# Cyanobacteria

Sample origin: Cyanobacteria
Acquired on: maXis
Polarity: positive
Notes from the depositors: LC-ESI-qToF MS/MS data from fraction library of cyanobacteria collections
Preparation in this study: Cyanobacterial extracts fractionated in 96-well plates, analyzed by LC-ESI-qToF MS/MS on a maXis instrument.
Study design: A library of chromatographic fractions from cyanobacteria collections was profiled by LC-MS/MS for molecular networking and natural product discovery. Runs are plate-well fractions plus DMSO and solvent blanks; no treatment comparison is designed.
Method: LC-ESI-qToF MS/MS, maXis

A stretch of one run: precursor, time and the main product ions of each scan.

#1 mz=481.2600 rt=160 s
m/z 481.262/100;479.280/4;479.239/6;479.150/5;395.268/5;378.979/5;378.684/5;374.112/5;372.401/4;369.218/4;363.059/5;360.836/4;359.246/4;350.190/5;340.901/4;337.174/4;313.165/5;313.087/5;310.104/5;305.143/4;305.075/4;302.006/4;290.107/4;290.025/5;285.061/4;254.124/4;202.900/5;173.107/5;167.075/5;165.046/4;140.150/4;138.049/5;136.979/6.

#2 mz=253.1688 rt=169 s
m/z 253.170/100;251.090/16;238.102/6;236.129/5;231.094/5;228.954/6;224.030/5;221.149/5;220.157/5;215.107/9;213.984/5;213.025/6;208.098/6;195.103/5;191.069/5;190.101/6;177.163/6;177.052/5;175.006/6;170.982/6;167.119/6;165.104/9;156.027/6;155.002/6;153.071/7;149.064/5;137.988/5;134.102/5;133.994/6;132.018/6;121.066/5;109.107/6;106.070/7;105.070/13;103.060/6;97.105/5.

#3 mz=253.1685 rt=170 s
m/z 253.172/100;251.239/8;251.207/7;251.097/7;236.940/7;233.153/7;233.114/7;230.082/7;212.035/7;209.075/7;208.026/8;195.102/7;194.076/7;193.049/6;192.057/8;192.022/6;183.106/6;177.049/6;175.050/8;165.101/8;164.983/8;155.109/8;147.082/7;145.101/6;138.054/12;132.073/6;127.113/6;125.057/6;124.082/6;121.066/8;106.078/7;105.070/24;104.048/7;103.068/8;101.004/7;95.026/13.

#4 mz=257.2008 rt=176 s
m/z 257.201/100;255.201/3;255.173/4;255.123/5;242.118/3;241.053/3;233.056/3;229.093/3;220.076/3;213.051/4;201.985/3;197.980/3;197.132/5;196.959/3;193.159/3;193.088/3;190.112/3;187.128/6;186.043/3;180.132/3;180.108/3;165.168/4;163.086/3;159.050/3;157.063/3;156.032/3;153.138/3;144.083/3;141.054/5;139.115/4;134.955/5;121.098/3;119.079/3;109.101/3;105.069/11;103.074/3.

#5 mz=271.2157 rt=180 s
m/z 271.217/100;269.168/13;267.093/8;257.134/9;256.121/8;253.157/9;252.733/8;251.200/14;251.163/11;243.908/12;239.077/11;236.153/10;234.160/10;228.996/9;225.075/9;224.999/8;199.076/9;195.104/8;193.117/8;191.134/8;191.103/9;186.032/9;185.134/14;179.081/8;176.980/9;168.818/9;168.160/9;167.155/10;162.989/8;138.044/12;136.970/8;135.093/8;131.079/8;121.065/8;103.054/8;92.058/8.

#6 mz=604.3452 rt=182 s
m/z 604.346/100;602.386/2;602.276/3;596.826/2;596.334/3;595.835/6;590.840/2;575.456/1;572.852/1;555.812/1;541.347/2;539.293/2;498.292/4;497.795/4;493.823/2;483.796/3;452.291/2;440.223/6;405.231/2;375.183/2;359.129/2;348.263/1;327.173/2;326.166/1;325.094/2;305.134/2;267.249/2;266.249/3;245.104/2;227.101/7;199.107/4;195.075/2;181.099/2;153.103/2;135.100/2;129.075/2.

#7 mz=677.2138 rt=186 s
m/z 677.218/100;675.433/7;675.190/12;662.265/9;659.186/7;647.338/7;633.739/7;622.213/6;613.250/6;603.180/14;602.694/6;598.787/8;598.134/6;587.183/9;582.319/6;573.158/7;559.190/10;528.269/7;518.156/11;517.151/22;474.924/6;469.225/6;464.006/6;461.518/7;446.275/6;445.111/6;395.216/7;371.146/7;354.186/6;338.062/7;321.167/6;223.093/6;213.065/7;187.106/6;144.093/6;131.091/6.

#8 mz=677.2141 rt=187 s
m/z 677.215/100;675.357/6;675.224/4;673.333/3;661.400/3;659.276/3;649.189/3;631.173/3;615.153/3;604.183/7;590.202/3;589.161/4;588.199/4;587.188/5;580.159/3;576.211/3;573.377/3;562.227/3;560.214/4;530.157/7;519.146/4;517.146/13;514.157/6;473.153/3;395.156/3;387.185/3;343.226/3;337.100/5;320.159/3;301.152/3;283.178/3;197.116/3;195.095/3;189.087/5;169.090/3;147.078/3.

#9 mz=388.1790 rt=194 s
m/z 388.180/100;385.212/7;371.215/7;369.163/7;343.149/10;327.177/11;320.049/7;319.230/7;319.056/6;313.161/6;311.159/14;311.137/8;310.213/6;310.045/6;309.201/6;306.728/7;303.072/7;293.060/7;291.197/15;285.074/6;258.073/6;256.152/7;240.090/6;229.082/7;219.104/6;215.153/8;197.102/6;189.085/6;183.120/7;178.998/7;170.075/8;153.093/8;149.056/7;141.127/6;136.972/8;113.058/6.

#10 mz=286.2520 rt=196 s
m/z 286.253/100;284.297/8;272.175/6;271.204/5;267.198/5;247.129/7;246.111/6;240.989/5;225.161/5;222.098/6;220.098/6;217.175/5;216.172/7;212.789/5;207.137/5;207.103/6;201.084/5;194.071/5;186.070/5;186.043/5;184.042/5;183.074/5;178.948/5;176.005/5;171.118/5;167.088/6;164.962/5;148.115/6;143.075/6;141.956/6;136.936/5;123.122/5;106.043/5;105.035/5;100.967/5;96.088/6.

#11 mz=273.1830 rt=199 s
m/z 273.184/100;271.153/5;241.087/6;233.170/5;231.175/17;230.114/9;228.112/6;217.040/6;216.996/7;213.165/12;208.135/6;207.140/5;204.086/6;203.104/5;200.111/6;198.933/6;196.080/6;195.153/5;194.034/6;189.123/5;189.085/6;188.092/5;173.031/6;166.094/6;161.099/8;160.126/6;153.036/6;147.121/7;138.063/6;136.973/6;133.101/7;128.060/6;118.073/5;115.054/6;111.077/6;52.994/7.

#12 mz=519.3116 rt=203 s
m/z 519.315/100;517.314/11;517.258/11;517.219/7;516.244/6;491.253/8;487.199/6;471.858/8;461.253/6;455.191/6;452.045/8;450.046/8;423.704/7;409.153/6;407.211/7;387.264/7;386.673/6;357.170/6;339.266/7;335.057/9;328.204/7;325.160/7;312.130/10;305.133/7;295.152/8;295.124/8;281.069/9;257.045/7;222.962/7;217.081/6;203.016/8;163.045/8;157.085/8;109.109/8;109.063/6;91.039/6.

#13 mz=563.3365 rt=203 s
m/z 563.341/100;561.281/4;554.895/5;548.304/5;537.278/5;532.142/4;528.992/4;518.929/5;517.153/4;499.208/5;498.492/5;480.283/5;454.155/4;437.173/4;431.131/5;419.218/4;407.215/6;385.167/5;384.137/4;363.142/6;361.070/5;351.954/4;351.084/6;345.143/6;340.188/6;337.173/6;334.092/6;326.148/5;291.104/4;261.078/5;259.126/4;216.923/5;203.044/6;139.056/5;135.118/5;127.053/4.

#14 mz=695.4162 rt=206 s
m/z 695.418/100;616.418/7;600.800/11;584.920/7;539.291/11;530.257/7;528.164/8;523.637/8;521.148/8;508.199/8;467.218/7;466.117/8;416.899/8;412.178/8;411.173/7;394.058/8;386.145/7;375.252/7;332.185/9;310.146/8;295.101/8;292.998/7;276.199/8;269.153/7;265.103/7;248.141/9;234.035/8;223.108/7;209.058/7;187.144/7;172.137/8;171.141/8;145.103/8;135.044/8;119.085/8;107.091/7.

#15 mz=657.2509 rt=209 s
m/z 657.258/100;655.246/13;654.865/9;649.827/9;637.301/8;597.226/8;577.143/9;570.237/20;567.715/9;553.840/9;549.208/8;540.245/9;539.233/25;537.268/8;535.236/19;526.227/9;525.210/20;513.237/8;485.224/9;477.830/8;445.132/8;443.245/9;440.104/11;417.069/11;373.201/9;356.306/8;349.077/8;341.022/8;312.147/9;308.197/9;298.134/10;277.199/9;252.044/11;219.139/9;197.093/9;182.100/8.

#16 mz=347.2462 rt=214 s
m/z 347.248/100;345.164/6;337.118/4;332.192/6;321.039/4;314.063/4;311.163/4;304.168/4;303.137/4;301.145/4;299.148/4;285.130/5;271.115/4;265.139/4;258.089/4;251.207/4;243.184/4;231.101/4;223.149/6;219.136/4;203.186/6;201.132/4;201.092/5;189.158/4;187.108/5;178.062/4;161.092/7;145.107/10;139.122/5;139.084/5;137.059/5;126.891/6;119.085/4;115.043/5;105.070/9;103.058/4.

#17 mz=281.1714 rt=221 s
m/z 281.172/33;279.278/11;279.190/5;279.164/3;267.047/3;265.174/4;263.162/8;260.123/3;258.956/3;252.053/3;251.140/3;249.182/3;241.198/3;240.199/3;239.046/3;223.168/3;208.100/24;207.770/3;207.099/100;203.106/4;191.178/3;184.983/3;172.942/3;166.098/4;162.969/5;155.106/3;153.092/3;152.080/3;151.109/3;139.111/3;136.017/3;124.997/3;122.057/3;121.062/9;119.087/3;115.056/3.

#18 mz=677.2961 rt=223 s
m/z 677.298/100;643.097/9;631.216/10;630.116/8;598.314/8;584.540/8;584.299/9;580.327/8;555.309/12;532.247/8;528.315/8;528.260/8;527.271/9;516.397/9;516.187/9;511.043/8;437.197/17;423.074/9;420.160/12;419.267/8;418.929/12;417.220/10;413.128/8;404.204/10;396.233/9;381.170/10;330.110/10;307.310/8;253.099/9;217.968/9;217.078/11;207.186/8;187.114/8;167.070/8;165.087/9;139.035/8.

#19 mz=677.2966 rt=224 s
m/z 677.299/100;675.263/6;674.237/6;661.262/5;649.272/7;635.779/5;610.601/5;598.325/6;597.740/5;584.311/5;583.640/6;580.291/5;575.113/6;566.644/5;561.058/5;555.299/9;554.283/7;545.228/5;544.754/6;529.129/7;527.268/6;500.057/5;497.257/6;438.197/8;437.194/13;423.147/5;401.225/5;393.173/6;324.127/5;323.157/5;301.114/6;292.933/5;241.128/5;184.082/5;183.095/5;98.059/5.

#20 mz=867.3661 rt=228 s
m/z 863.453/3;834.484/3;795.819/4;785.377/5;766.175/3;683.566/3;657.903/3;606.898/3;597.822/4;587.039/4;569.110/4;543.222/3;542.188/4;530.178/4;498.167/3;491.319/4;475.154/4;469.134/3;456.169/4;455.169/19;454.170/10;453.256/6;453.166/100;451.267/3;447.352/3;438.181/3;437.192/5;425.447/3;409.144/3;359.189/4;354.092/4;320.205/6;313.192/4;286.938/3;279.164/4;237.200/4.

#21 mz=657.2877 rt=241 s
m/z 657.291/100;654.266/10;640.270/13;593.234/10;587.242/8;585.208/7;584.272/9;583.261/8;581.930/7;568.260/8;566.262/7;565.244/19;563.233/8;551.230/8;545.181/10;535.305/8;535.240/8;531.159/7;525.213/9;521.216/9;519.205/9;477.325/7;461.809/7;439.119/7;421.082/7;409.347/7;402.142/7;367.158/9;357.178/8;354.055/10;345.139/8;292.188/8;279.061/8;203.089/7;166.132/11;153.093/12.

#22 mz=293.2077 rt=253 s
m/z 293.209/100;291.234/4;291.194/24;278.189/4;277.217/4;275.198/12;274.217/4;273.208/11;273.185/4;273.016/4;269.081/4;255.175/8;250.189/5;249.180/8;235.108/4;217.979/4;217.128/5;195.209/4;195.150/5;195.128/4;194.126/4;181.102/4;179.118/4;175.111/4;165.095/4;160.156/4;160.133/16;159.120/5;158.107/4;149.134/9;140.107/4;137.062/4;122.070/5;114.104/5;91.056/4;71.044/4.

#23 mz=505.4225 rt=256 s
m/z 505.422/100;503.226/7;486.236/8;481.203/7;470.963/10;470.272/8;457.133/7;451.174/8;446.182/9;445.138/8;444.058/8;440.124/7;437.189/8;437.135/7;434.169/8;430.164/7;429.178/7;417.703/9;408.219/8;365.177/9;363.339/9;354.175/7;347.851/7;321.282/7;317.284/8;256.145/7;234.971/9;220.180/7;215.071/10;197.135/8;148.059/8;134.123/9;125.101/8;121.098/9;107.085/9;105.068/8.

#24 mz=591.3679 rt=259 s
m/z 591.369/100;589.318/4;588.438/4;588.365/4;577.349/4;573.157/4;568.222/4;546.841/4;529.102/4;519.563/4;495.864/5;494.226/4;465.357/4;448.000/5;446.191/4;433.200/5;421.229/5;420.331/4;420.241/5;419.228/4;389.118/4;351.920/4;348.174/5;347.187/5;333.216/6;322.967/4;320.194/6;319.216/4;316.972/4;315.200/5;287.043/4;226.087/5;172.098/5;158.062/5;135.000/5;105.073/4.

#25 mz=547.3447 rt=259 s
m/z 547.343/100;544.380/6;544.316/6;526.978/10;515.936/9;512.150/10;508.966/9;508.746/10;489.063/12;469.811/10;414.132/13;409.173/11;380.968/9;350.022/8;326.076/10;315.086/10;294.185/11;279.074/13;251.245/12;203.072/10;184.082/8;174.025/9;137.099/9;116.962/11;105.076/12.

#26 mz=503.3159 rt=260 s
m/z 503.320/100;501.794/4;501.242/4;501.117/5;498.736/4;494.859/6;449.168/4;422.951/4;419.246/5;405.173/4;388.247/4;378.935/5;371.173/4;358.175/4;337.129/5;324.289/4;312.193/4;310.164/4;306.191/4;301.736/4;291.175/5;290.170/4;288.170/4;286.167/4;279.909/4;274.132/4;264.132/5;217.084/5;204.069/5;203.169/4;201.962/4;201.171/4;199.161/4;199.076/5;133.104/5;95.082/5.

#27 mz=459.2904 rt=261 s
m/z 459.291/100;456.465/11;456.244/7;440.203/7;427.239/8;421.973/7;403.176/10;384.187/8;383.158/11;382.142/8;381.955/9;381.286/8;373.211/8;367.081/7;366.898/9;354.133/9;341.069/9;333.194/10;315.853/8;315.136/9;305.140/7;300.161/8;292.902/9;291.164/7;291.103/7;287.147/8;270.113/9;266.128/11;245.115/7;244.113/9;224.877/11;215.065/8;203.183/8;173.075/8;167.070/10;133.106/8.

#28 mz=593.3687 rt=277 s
m/z 591.337/4;587.247/3;575.351/3;561.293/3;507.299/6;461.248/3;452.993/3;341.139/3;327.186/3;325.171/8;314.137/2;310.206/20;309.204/100;308.164/2;307.159/11;305.801/4;299.207/3;292.195/4;271.145/3;249.143/3;239.092/5;236.130/4;235.132/17;225.116/3;223.128/3;222.160/3;222.101/2;205.953/3;200.072/3;194.130/7;183.942/2;166.977/3;137.040/3;132.049/3;123.115/3;121.061/4.

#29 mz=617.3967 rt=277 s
m/z 615.242/6;602.376/6;597.360/6;550.258/7;529.284/7;503.190/6;483.227/8;394.195/8;365.124/9;349.145/11;337.239/8;333.190/8;332.187/12;331.185/100;330.121/6;329.197/7;329.155/6;319.226/6;314.173/7;313.176/18;310.193/7;292.194/6;291.191/7;276.152/9;257.113/6;245.114/8;243.085/6;233.117/7;216.115/6;207.031/7;192.074/6;187.037/6;183.033/7;165.049/7;159.117/6;131.006/6.

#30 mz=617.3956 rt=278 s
m/z 615.400/7;530.283/8;512.267/6;499.265/6;465.734/6;415.205/7;372.235/6;365.227/6;349.201/6;349.154/8;348.298/6;347.135/8;345.146/6;333.185/8;333.140/7;332.188/26;331.188/100;314.132/6;313.177/12;312.070/6;311.160/7;309.202/6;291.200/11;283.088/8;273.203/8;273.138/8;258.115/7;257.112/24;253.068/6;249.142/6;245.109/12;216.107/13;215.109/6;187.069/8;145.028/6;141.970/6.
